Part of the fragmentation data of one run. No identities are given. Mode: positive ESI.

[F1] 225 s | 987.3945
strong (>30%): 938.4066 938.9044 939.4084 941.4167 941.9117 987.3954
medium (5-30%): 86.0986 127.0877 136.0759 138.0572 168.0699 185.0956 203.1399 229.1574 240.0966 244.0970 280.1679 358.1141 453.2135 455.1820 487.2670 500.3100 582.2587 583.2485 680.2543 697.2802 729.4000 771.7924 797.3425 828.3332 906.4805 929.8884 930.4062 939.9048 942.4146 942.9268

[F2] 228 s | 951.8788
strong (>30%): 429.2754 902.8878 903.3905 903.8920 905.8979 906.3987 951.8773
medium (5-30%): 86.0977 167.0841 185.0947 228.1366 244.0960 245.1902 254.1154 280.1706 298.1807 311.1756 339.1703 359.1230 408.1934 430.2788 453.2127 516.3088 538.2855 554.7510 582.2588 680.2588 697.2858 719.2675 796.3584 894.3784 894.8859 904.3927 904.8946 906.9001 907.4041

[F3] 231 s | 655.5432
strong (>30%): 136.0781
medium (5-30%): 110.0739 119.0520 133.0633 137.0813 193.1007 217.1367 231.0660 248.0918 251.1080 258.1029 275.1303 279.1377 466.2234 588.2873 588.7852
weak (<5%): 70.0672 86.0985 87.0571 91.0570 116.0729 155.0856 185.0594 202.0863 221.0946 233.1345 247.1336 249.1639 250.1225 279.1005 314.1413 336.1255 376.1888 452.2260 466.7232 473.2433

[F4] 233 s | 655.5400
strong (>30%): 136.0777
medium (5-30%): 86.0978 110.0732 119.0511 133.0632 137.0819 231.0644 248.0920 251.1063 258.1015 275.1286 278.1554 279.1346 376.1925 466.2210 473.2474
weak (<5%): 70.0658 87.0570 91.0560 155.0832 193.1011 202.0856 202.1124 213.0552 247.1339 249.1610 250.1217 276.1302 279.0995 365.1503 375.2065 430.2512 466.7211 570.2974 588.2795 652.3514

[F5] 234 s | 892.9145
strong (>30%): 86.0974 167.0828 185.0939 339.1692 429.2733 582.2545 697.2818 796.3486
medium (5-30%): 136.0773 157.0981 173.1301 201.1260 216.0999 226.0848 226.1196 228.1373 244.0933 244.1312 245.1875 254.1130 280.1656 298.1775 311.1743 332.2169 359.1256 389.1827 408.1888 425.2188 430.2748 453.2076 454.2096 516.3062 583.2533 680.2559 698.2872 797.3517

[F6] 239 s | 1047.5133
strong (>30%): 244.1299
medium (5-30%): 147.0770 226.1194 227.1046 233.1294 245.1327 261.1237 279.1352 355.1627 389.1827 504.2470 614.2934 632.3042 857.4130
weak (<5%): 70.0659 101.0718 130.0509 136.0759 169.1331 278.1500 354.1792 372.1891 374.2083 390.1845 486.2347 503.2631 565.2976 599.3185 615.2933 680.3260 680.8268 728.3635 729.3618 778.3874 778.8893 858.4185

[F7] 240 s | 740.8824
strong (>30%): 225.0990 268.1666 740.8826
medium (5-30%): 86.0965 110.0716 136.0764 152.0826 155.0821 166.0608 167.0928 197.1041 203.1391 207.0879 207.1248 208.0719 226.1020 235.1193 240.1707 353.2551 372.1675 381.2485 398.1815 424.7062 425.2079 470.2972 501.2108 502.2141 506.2348 583.2736 583.7762 614.2930 615.2969 625.8179 639.8168 640.3135 696.3633

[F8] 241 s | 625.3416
strong (>30%): 622.0284
medium (5-30%): 477.9896 540.0059 623.0310
weak (<5%): 110.0720 120.0807 386.7273 393.9733 413.9793 455.9865 475.9916 541.0085 558.0168

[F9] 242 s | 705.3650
strong (>30%): 225.0992 235.1193 399.2610 705.3651
medium (5-30%): 86.0970 110.0724 136.0771 152.0825 155.0822 166.0612 167.0940 197.1042 207.1247 208.0715 217.1333 226.1035 236.1198 240.1724 245.1291 245.1854 249.1242 268.1671 318.1461 372.1673 398.1827 400.2645 424.7078 426.2023 501.2090 502.2109 562.3245 614.2921 615.2971 624.3157 639.8129 640.3115

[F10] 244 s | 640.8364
strong (>30%): 263.1397 333.0633
medium (5-30%): 70.0660 136.0764 212.1394 226.1189 233.1295 252.1351 261.1248 264.1428 323.1725 334.0667 434.2782 436.2557 462.2726 505.3129 533.3079 534.3138 585.3020
weak (<5%): 115.0868 126.0567 155.0825 166.0874 188.1084 195.1139 217.1354 295.1781 324.1753 337.2244 365.2213 408.2617 463.2733 486.2341 506.3143 586.3046 625.3320

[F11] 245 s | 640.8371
strong (>30%): 263.1395
medium (5-30%): 70.0664 136.0766 166.0870 212.1406 226.1195 233.1295 252.1343 261.1232 264.1425 323.1715 434.2780 436.2553 462.2716 505.3144 533.3084 534.3120 585.3021 586.3058
weak (<5%): 101.0717 126.0559 155.0824 188.1086 195.1136 217.1344 259.1448 265.1465 295.1789 324.1747 337.2240 365.2197 373.1863 397.2154 408.2626 506.3167 625.3345

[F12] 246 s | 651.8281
strong (>30%): 136.0761 233.1288 263.1398
medium (5-30%): 70.0658 120.0813 126.0553 137.0798 155.0822 183.1512 195.1131 212.1397 226.1203 252.1360 261.1234 264.1421 323.1708 434.2802 436.2567 462.2697 505.3120 533.3068 570.2959 570.7981 585.3033 586.3061 607.2828 651.8250
weak (<5%): 98.0611 166.0859 234.1326 337.2253 365.2166 408.2611 521.7741 522.2764 571.3065

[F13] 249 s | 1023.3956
strong (>30%): 86.0979 120.0809 136.0774 199.1807 219.1360 226.1192 227.1760 261.1617 775.2550 857.7933 858.2952
medium (5-30%): 129.1024 233.1651 244.1321 279.1324 332.2207 355.1575 389.1829 420.1878 461.2806 480.2937 614.2884 615.2875 697.1747 698.2656 715.1820 718.7189 775.7495 776.2516 784.2681 814.2471 914.3298 914.8361 915.3362 970.8688 971.3778

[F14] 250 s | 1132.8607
strong (>30%): 136.0760 211.1444 226.1192 292.1302 293.1155 310.1394 355.1620 389.1824 420.1882 614.2933 728.3601 826.3736 827.3726 1033.4426
medium (5-30%): 101.0713 182.0824 183.1495 227.1048 244.1296 278.1490 356.1642 374.2065 390.1855 421.1709 438.1971 486.2336 517.2388 551.2847 565.2966 601.2595 615.2949 645.2960 809.3456 828.3788 841.3864 1034.4454

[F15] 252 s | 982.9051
strong (>30%): 133.0607 136.0762 231.0614 248.0881 279.0973 411.1505
medium (5-30%): 86.0967 120.0813 137.0787 213.0536 217.1339 230.0766 245.1270 249.0935 249.1221 249.1602 250.1210 251.1024 277.1197 277.1525 356.1630 376.1856 392.1816 393.1367 412.1533 473.2363 475.2326 503.2261 521.2396 524.2316 570.2900 571.2911 580.2402 667.3403 861.4501 862.4615

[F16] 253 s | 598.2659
strong (>30%): 136.0759
medium (5-30%): 84.0443 86.0971 91.0528 110.0720 119.0494 120.0811 126.0557 129.1033 137.0815 165.0544 182.0827 202.1081 217.1371 245.1312 247.1328 258.0961 259.1011 275.1234 279.1384 294.1641 397.6889 399.1728 430.2528 452.2206 466.2137 578.2650 588.2932 588.7719 595.3314
weak (<5%): 84.0796 183.1471 235.1189 239.1176 334.1651 414.1771

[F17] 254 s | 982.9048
strong (>30%): 133.0610 136.0760 248.0884 279.0966 376.1889 411.1515 473.2384 667.3403 861.4490
medium (5-30%): 120.0805 137.0790 217.1350 230.0788 231.0609 245.1292 249.0947 249.1214 249.1606 251.1030 277.1190 279.1339 356.1629 374.1732 377.1907 412.1544 474.2400 475.2386 524.2317 570.2880 571.2902 580.2392 596.8104 597.3095 668.3423 684.3025 862.4506

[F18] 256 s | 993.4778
strong (>30%): 136.0761 217.1372 226.1199 267.1355 355.1618 389.1822 990.8519
medium (5-30%): 70.0658 129.1015 166.0872 183.1488 211.1437 233.1292 244.1301 248.0906 249.1242 261.1230 265.1188 277.1187 279.0968 292.1284 325.1828 411.1500 517.2410 565.2938 614.2921 614.8250 615.3162 645.2958 680.3276 728.3665 778.3847 779.3795 989.9999 990.4947 991.5009

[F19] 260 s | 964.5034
strong (>30%): 279.1340 376.1871 473.2385 474.2429 570.2939 667.3462 861.4488
medium (5-30%): 70.0658 126.0553 129.1021 155.0813 167.1165 195.1127 212.1045 264.1672 302.1501 323.1720 331.1781 359.1718 361.2218 377.1913 400.2083 430.2455 458.2410 468.2564 503.7770 547.2872 571.2967 668.3477 702.3588 703.3652 709.7064 710.0368 764.3970 815.4267 862.4487

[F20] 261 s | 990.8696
strong (>30%): 86.0972 120.0816 233.1660 245.1868 261.1602 990.8770
medium (5-30%): 129.1032 136.0761 199.1758 217.0822 246.1891 262.1638 286.1036 355.1212 384.0794 392.2528 393.2548 414.2379 680.7053 698.2661 737.2577 746.2571 775.2509 786.2471 795.2549 811.2863 820.2899 857.7854 868.7859 869.3005 876.3299 876.8346 925.8257 941.8801 942.3844 942.8893

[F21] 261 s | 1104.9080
strong (>30%): 376.1872 473.2393 474.2452 570.2927 667.3447 861.4489
medium (5-30%): 70.0666 120.0821 126.0559 167.1183 195.1135 217.1388 264.1718 279.1358 361.2277 377.1898 571.2923 575.3003 668.3481 714.3805 714.8832 764.3962 784.7386 785.0704 785.4050 817.7535 818.0953 818.4291 850.1153 850.4407 850.7794 862.4499 863.4534 875.4623 875.9574 1104.9102

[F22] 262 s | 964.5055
strong (>30%): 126.0559 195.1129 279.1349 376.1868 430.2448 458.2414 473.2405 474.2388 570.2896 667.3417 861.4489
medium (5-30%): 70.0671 120.0813 129.1025 136.0762 167.1169 217.1342 264.1724 295.1740 302.1497 323.1696 331.1725 361.2219 377.1893 400.2159 401.2126 431.2453 456.2208 503.7759 561.2911 571.2989 668.3458 702.3602 764.4072 775.0715 862.4511

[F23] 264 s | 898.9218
strong (>30%): 120.0809 136.0753 183.1499 211.1444 231.1702 245.0774 310.2138 340.1505 360.1010 441.3057 455.1774 584.2158 699.2419 798.3119
medium (5-30%): 86.0973 110.0725 129.1026 132.1021 185.1646 212.1472 213.1592 216.0986 282.2150 312.1555 342.0937 409.1674 442.3099 456.1783 460.1706 559.2326 681.2329 700.2451 733.3693 799.3198 868.4392 869.4314

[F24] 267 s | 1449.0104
strong (>30%): 535.2863 729.3907 730.3937
medium (5-30%): 341.1829 420.2239 438.2343 439.2366 536.2897 614.3277 615.3300 632.3386 633.3412 731.3953 876.4580 877.4628 1258.9966 1259.3295 1259.6670
weak (<5%): 167.1181 195.1131 226.1189 264.1709 323.1711 517.2759 518.2742 537.2901 557.3076 634.3442 732.3807 1258.6632 1259.9969 1444.4331 1444.7643 1445.1003 1445.4329 1449.0116

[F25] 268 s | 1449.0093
strong (>30%): 535.2861 729.3902 730.3933
medium (5-30%): 420.2245 438.2339 439.2363 536.2894 614.3271 615.3289 632.3385 633.3422 731.3955 876.4582 877.4618 1258.9966 1259.3300 1259.6642
weak (<5%): 167.1182 195.1129 226.1185 264.1709 323.1718 341.1818 472.2182 517.2753 557.3068 732.3842 1258.6584 1259.9977 1444.4299 1444.7649 1445.1018 1445.4335 1449.0107

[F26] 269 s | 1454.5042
strong (>30%): 535.2864 729.3901 730.3938 1454.5083
medium (5-30%): 438.2350 439.2370 517.2763 536.2888 614.3282 615.3296 632.3386 633.3402 731.3969 876.4590 877.4604 1258.9980 1259.3335 1259.6610
weak (<5%): 195.1128 226.1188 264.1708 341.1827 420.2245 472.2189 537.2896 634.3445 732.3920 1226.1327 1226.6429 1260.0046 1444.4255 1444.7604 1445.0977 1448.7659 1449.0067 1449.2567

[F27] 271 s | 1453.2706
strong (>30%): 535.2859 729.3901 730.3930
medium (5-30%): 341.1815 420.2231 438.2339 439.2364 517.2769 536.2881 614.3290 615.3307 632.3388 633.3400 731.3956 876.4559 877.4628 1259.3304 1259.6663
weak (<5%): 167.1179 195.1120 226.1179 264.1703 323.1718 537.2949 634.3452 732.3928 878.4696 1258.9923 1259.9991 1444.7673 1445.0999 1445.4274 1445.7716 1449.0071 1449.5154 1449.7621

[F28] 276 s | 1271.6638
strong (>30%): 438.2340 535.2872 632.3377 696.3694 729.3905 730.3933 1121.2506 1121.5869 1121.9208 1122.2546
medium (5-30%): 126.0554 195.1136 302.1497 439.2375 533.3060 536.2891 575.2968 614.3264 633.3413 662.3622 697.3726 702.3593 731.3951 810.9128 811.4137 860.4436 860.9441 876.4581 1018.5330 1019.5302 1024.5211 1025.5231 1056.8824 1057.2185 1057.5532 1122.5876

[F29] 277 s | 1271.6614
strong (>30%): 438.2343 535.2857 632.3386 696.3683 729.3904 730.3933 1121.5842 1121.9197 1122.2559
medium (5-30%): 126.0550 195.1132 302.1503 323.1729 439.2386 536.2890 575.2940 614.3278 633.3427 662.3582 697.3714 702.3580 731.3958 810.9095 860.4440 860.9482 876.4597 1018.5347 1019.5336 1024.5258 1025.5266 1056.5522 1056.8837 1057.2188 1057.5533 1121.2517 1122.5864

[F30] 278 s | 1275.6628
strong (>30%): 126.0551 195.1131 233.1291 302.1508 438.2342 535.2874 632.3390 696.3683 697.3778 729.3911 730.3955 1018.5302 1024.5271 1056.8835 1057.2162 1057.5492 1121.2542 1121.5878 1121.9221 1122.2540 1122.5933
medium (5-30%): 136.0769 167.1188 261.1227 331.1776 533.3066 536.2884 575.2977 614.3320 811.4088 860.4443 860.9442 1019.5349 1025.5219 1122.9249 1275.6592

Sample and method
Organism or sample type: Homo sapiens
Instrument: maXis
Material: saliva
Time: time point 5
Extract: methanol
Title: SEED - Saliva Metabolomics
